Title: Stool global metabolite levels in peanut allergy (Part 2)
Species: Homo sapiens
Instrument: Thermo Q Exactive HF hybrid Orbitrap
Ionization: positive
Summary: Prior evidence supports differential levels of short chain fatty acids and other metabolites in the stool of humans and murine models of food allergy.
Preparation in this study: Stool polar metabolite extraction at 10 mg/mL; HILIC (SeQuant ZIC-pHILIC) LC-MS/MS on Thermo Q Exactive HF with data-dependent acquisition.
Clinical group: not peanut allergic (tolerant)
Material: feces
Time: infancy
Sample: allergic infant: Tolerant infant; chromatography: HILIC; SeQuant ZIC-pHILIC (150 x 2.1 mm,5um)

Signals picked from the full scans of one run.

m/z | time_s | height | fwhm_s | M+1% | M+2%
346.1412 | 467 | 3.0e5 | 13 | - | -
330.1652 | 467 | 2.9e5 | 16 | - | -
70.0658 | 467 | 2.6e5 | 11 | - | -
679.2934 | 467 | 2.2e5 | 6 | - | -
240.2061 | 467 | 1.9e5 | 12 | - | -
327.1530 | 467 | 1.8e5 | 4 | - | -
70.0650 | 467 | 1.6e5 | 8 | - | -
231.0976 | 467 | 1.5e5 | 26 | - | -
274.1393 | 467 | 1.3e5 | 29 | - | -
298.1279 | 467 | 1.3e5 | 17 | - | -
219.1343 | 467 | 1.2e5 | 24 | - | -
476.1811 | 469 | 7.3e5 | 12 | - | -
267.1326 | 469 | 6.6e5 | 9 | - | -
84.0450 | 469 | 6.2e5 | 16 | - | -
245.1316 | 469 | 4.2e5 | 11 | - | -
226.2915 | 469 | 3.9e5 | 6 | - | -
346.1381 | 469 | 3.7e5 | 14 | - | -
227.9184 | 469 | 3.6e5 | 6 | - | -
209.0929 | 469 | 3.4e5 | 15 | - | -
593.2545 | 469 | 2.8e5 | 8 | - | -
453.3714 | 469 | 2.5e5 | 8 | - | -
388.1735 | 469 | 2.3e5 | 14 | - | -
294.1169 | 469 | 2.2e5 | 19 | - | -
261.1436 | 469 | 2.1e5 | 21 | - | -
260.1500 | 469 | 1.9e5 | 17 | - | -
216.0867 | 469 | 1.8e5 | 14 | - | -
652.2930 | 469 | 1.7e5 | 8 | - | -
183.1857 | 469 | 1.6e5 | 12 | - | -
383.1428 | 469 | 1.5e5 | 6 | - | -
291.1545 | 469 | 1.3e5 | 52 | - | -
256.1278 | 470 | 7.0e5 | 14 | 15 | -
267.1098 | 470 | 3.4e5 | 11 | - | -
225.0981 | 470 | 3.1e5 | 24 | - | -
619.3166 | 470 | 2.4e5 | 9 | - | -
278.1224 | 470 | 2.4e5 | 12 | - | -
301.1396 | 470 | 2.3e5 | 10 | - | -
141.0854 | 472 | 6.7e5 | 8 | - | -
256.1302 | 472 | 6.6e5 | 16 | 15 | -
222.1026 | 472 | 5.5e5 | 5 | - | -
368.1625 | 472 | 5.4e5 | 8 | - | -
232.1303 | 472 | 4.4e5 | 8 | - | -
388.1694 | 472 | 3.9e5 | 11 | - | -
239.1147 | 472 | 3.8e5 | 16 | - | -
151.0785 | 472 | 3.7e5 | 9 | - | -
182.0926 | 472 | 3.4e5 | 5 | - | -
141.0870 | 472 | 3.3e5 | 13 | - | -
141.0457 | 472 | 3.1e5 | 8 | - | -
167.0818 | 472 | 3.0e5 | 15 | - | -
243.0984 | 472 | 3.0e5 | 13 | - | -
163.0480 | 472 | 2.9e5 | 6 | - | -
141.1032 | 472 | 2.8e5 | 8 | - | -
141.1095 | 472 | 2.8e5 | 8 | - | -
123.0809 | 472 | 2.7e5 | 11 | - | -
141.0442 | 472 | 2.5e5 | 10 | - | -
418.1796 | 472 | 2.5e5 | 11 | - | -
314.1355 | 472 | 2.3e5 | 12 | - | -
123.0406 | 472 | 2.3e5 | 33 | - | -
141.0396 | 472 | 2.2e5 | 10 | - | -
272.1253 | 472 | 2.2e5 | 15 | - | -
96.2185 | 472 | 1.3e5 | 11 | - | -
226.1696 | 472 | 1.2e5 | 8 | - | -
269.0891 | 474 | 5.2e5 | 22 | - | -
208.0604 | 474 | 4.5e5 | 6 | - | -
160.0972 | 474 | 4.5e5 | 11 | - | -
201.0873 | 474 | 3.9e5 | 11 | - | -
300.1552 | 474 | 3.9e5 | 35 | - | -
201.0963 | 474 | 3.3e5 | 21 | - | -
124.0525 | 474 | 3.3e5 | 6 | - | -
289.1170 | 474 | 3.2e5 | 11 | - | -
267.1072 | 474 | 2.8e5 | 18 | - | -
445.2291 | 474 | 2.5e5 | 12 | - | -
248.1140 | 474 | 2.3e5 | 88 | - | -
204.1235 | 474 | 2.1e5 | 11 | - | -
77.9395 | 474 | 1.2e5 | 10 | - | -
269.0868 | 475 | 6.4e5 | 20 | - | -
286.0843 | 475 | 5.5e5 | 11 | - | -
137.0271 | 475 | 5.0e5 | 11 | - | -
300.1584 | 475 | 4.7e5 | 16 | - | -
173.0925 | 475 | 4.3e5 | 19 | - | -
123.0798 | 475 | 3.9e5 | 10 | - | -
140.6992 | 475 | 3.6e5 | 8 | - | -
132.0659 | 475 | 3.6e5 | 10 | - | -
157.0975 | 475 | 3.4e5 | 15 | - | -
192.1231 | 475 | 3.4e5 | 11 | - | -
142.0384 | 475 | 3.1e5 | 10 | - | -
264.1072 | 475 | 2.9e5 | 8 | - | -
296.1338 | 475 | 2.9e5 | 10 | - | -
184.0970 | 475 | 2.5e5 | 19 | - | -
289.1192 | 475 | 2.3e5 | 11 | - | -
171.1133 | 477 | 6.6e5 | 18 | - | -
188.0923 | 477 | 5.6e5 | 13 | - | -
318.1923 | 477 | 4.6e5 | 16 | - | -
286.0872 | 477 | 4.2e5 | 11 | - | -
84.0815 | 477 | 4.1e5 | 18 | - | -
144.1023 | 477 | 2.8e5 | 11 | - | -
182.0928 | 477 | 2.7e5 | 13 | - | -
367.1479 | 477 | 2.7e5 | 19 | - | -
326.1815 | 477 | 2.3e5 | 12 | - | -
273.0917 | 477 | 2.2e5 | 13 | - | -
170.0636 | 477 | 2.2e5 | 15 | - | -
198.0881 | 477 | 2.2e5 | 10 | - | -
208.1175 | 477 | 2.1e5 | 20 | - | -
384.1789 | 477 | 2.0e5 | 8 | - | -
273.0889 | 477 | 1.9e5 | 15 | - | -
186.1124 | 477 | 1.7e5 | 8 | - | -
183.0771 | 477 | 1.2e5 | 5 | - | -
191.1029 | 478 | 5.7e5 | 13 | - | -
158.0816 | 478 | 4.4e5 | 13 | - | -
234.0982 | 478 | 3.2e5 | 17 | - | -
254.0945 | 478 | 2.5e5 | 23 | 22 | -
130.0597 | 478 | 2.2e5 | 15 | - | -
87.1005 | 478 | 2.2e5 | 13 | - | -
152.0709 | 478 | 2.1e5 | 19 | - | -
133.0974 | 478 | 2.1e5 | 42 | - | -
292.1025 | 478 | 1.9e5 | 13 | - | -
384.1745 | 478 | 1.9e5 | 10 | - | -
298.1117 | 478 | 1.7e5 | 14 | - | -
153.0662 | 478 | 1.5e5 | 12 | - | -
283.1291 | 478 | 1.5e5 | 27 | - | -
345.2479 | 478 | 1.3e5 | 28 | - | -
112.0511 | 478 | 1.2e5 | 8 | - | -
151.5805 | 478 | 1.2e5 | 17 | - | -
254.1124 | 480 | 6.4e5 | 13 | 13 | -
225.0992 | 480 | 4.5e5 | 12 | - | -
337.1377 | 480 | 4.2e5 | 14 | 27 | -
316.1221 | 480 | 3.8e5 | 14 | - | -
147.0654 | 480 | 3.6e5 | 10 | - | -
316.1254 | 480 | 3.5e5 | 16 | - | -
192.1237 | 480 | 3.2e5 | 10 | - | -
367.1514 | 480 | 2.8e5 | 15 | - | -
213.0975 | 480 | 2.5e5 | 27 | - | -
132.0663 | 480 | 2.0e5 | 9 | - | -
253.1282 | 480 | 1.8e5 | 11 | - | -
246.0961 | 480 | 1.7e5 | 51 | - | -
69.0707 | 480 | 1.5e5 | 12 | - | -
142.0864 | 480 | 1.5e5 | 32 | - | -
216.0878 | 480 | 1.4e5 | 22 | - | -
257.1119 | 480 | 1.3e5 | 41 | - | -
187.0578 | 480 | 1.3e5 | 12 | - | -
215.1207 | 480 | 1.2e5 | 28 | - | -
169.0976 | 482 | 7.6e5 | 41 | - | -
235.1183 | 482 | 7.4e5 | 7 | - | -
140.0712 | 482 | 6.2e5 | 7 | - | -
148.0972 | 482 | 5.2e5 | 7 | - | -
138.1161 | 482 | 4.8e5 | 14 | - | -
168.0661 | 482 | 4.3e5 | 8 | - | -
190.1078 | 482 | 4.0e5 | 16 | - | -
139.0182 | 482 | 2.6e5 | 26 | - | -
262.1273 | 482 | 2.6e5 | 12 | - | -
167.0919 | 482 | 2.3e5 | 7 | - | -
203.1026 | 482 | 2.2e5 | 20 | - | -
321.0778 | 482 | 1.8e5 | 10 | - | -
254.0970 | 482 | 1.7e5 | 41 | - | -
80.0373 | 482 | 1.4e5 | 10 | - | -
145.0693 | 482 | 1.3e5 | 20 | - | -
139.0898 | 482 | 1.3e5 | 12 | - | -
245.1125 | 482 | 1.3e5 | 39 | - | -
166.0870 | 482 | 1.3e5 | 9 | - | -
296.1363 | 482 | 1.2e5 | 36 | - | -
156.0660 | 482 | 1.1e5 | 8 | - | -
174.0768 | 483 | 7.6e5 | 16 | - | -
254.1146 | 483 | 6.8e5 | 13 | 12 | -
175.1081 | 483 | 5.3e5 | 14 | - | -
196.0973 | 483 | 5.2e5 | 12 | - | -
318.1894 | 483 | 4.6e5 | 17 | 22 | -
337.1409 | 483 | 3.6e5 | 12 | 32 | -
132.1290 | 483 | 3.2e5 | 16 | 17 | -
262.1300 | 483 | 2.7e5 | 20 | - | -
199.0791 | 483 | 2.7e5 | 15 | - | -
234.0961 | 483 | 2.5e5 | 18 | - | -
178.1081 | 483 | 2.4e5 | 10 | - | -
212.1127 | 483 | 2.3e5 | 12 | - | -
239.1491 | 483 | 2.2e5 | 23 | - | -
246.0985 | 483 | 1.9e5 | 40 | - | -
160.0545 | 483 | 1.8e5 | 8 | - | -
253.1307 | 483 | 1.7e5 | 18 | - | -
196.1084 | 483 | 1.3e5 | 22 | - | -
272.1053 | 483 | 1.3e5 | 10 | - | -
115.0871 | 483 | 1.2e5 | 12 | - | -
81.0341 | 483 | 1.2e5 | 14 | - | -
385.1709 | 483 | 1.2e5 | 11 | - | -
202.1081 | 483 | 1.2e5 | 9 | - | -
151.0787 | 485 | 6.7e5 | 34 | - | -
127.0731 | 485 | 3.2e5 | 16 | - | -
132.0752 | 485 | 3.2e5 | 8 | - | -
125.0063 | 485 | 3.0e5 | 23 | - | -
187.0719 | 485 | 2.3e5 | 12 | - | -
170.0639 | 485 | 2.2e5 | 13 | - | -
249.1248 | 485 | 1.7e5 | 11 | - | -
239.1038 | 485 | 1.7e5 | 24 | - | -
266.1236 | 485 | 1.5e5 | 13 | - | -
319.1215 | 485 | 1.3e5 | 12 | - | -
145.1340 | 485 | 1.3e5 | 12 | - | -
345.2514 | 485 | 1.2e5 | 9 | - | -
125.0059 | 487 | 3.3e5 | 24 | - | -
208.0638 | 487 | 2.3e5 | 9 | - | -
287.1334 | 487 | 2.3e5 | 15 | - | -
266.1036 | 487 | 2.0e5 | 15 | - | -
241.1169 | 487 | 1.3e5 | 19 | - | -
133.0321 | 488 | 5.0e5 | 6 | - | -
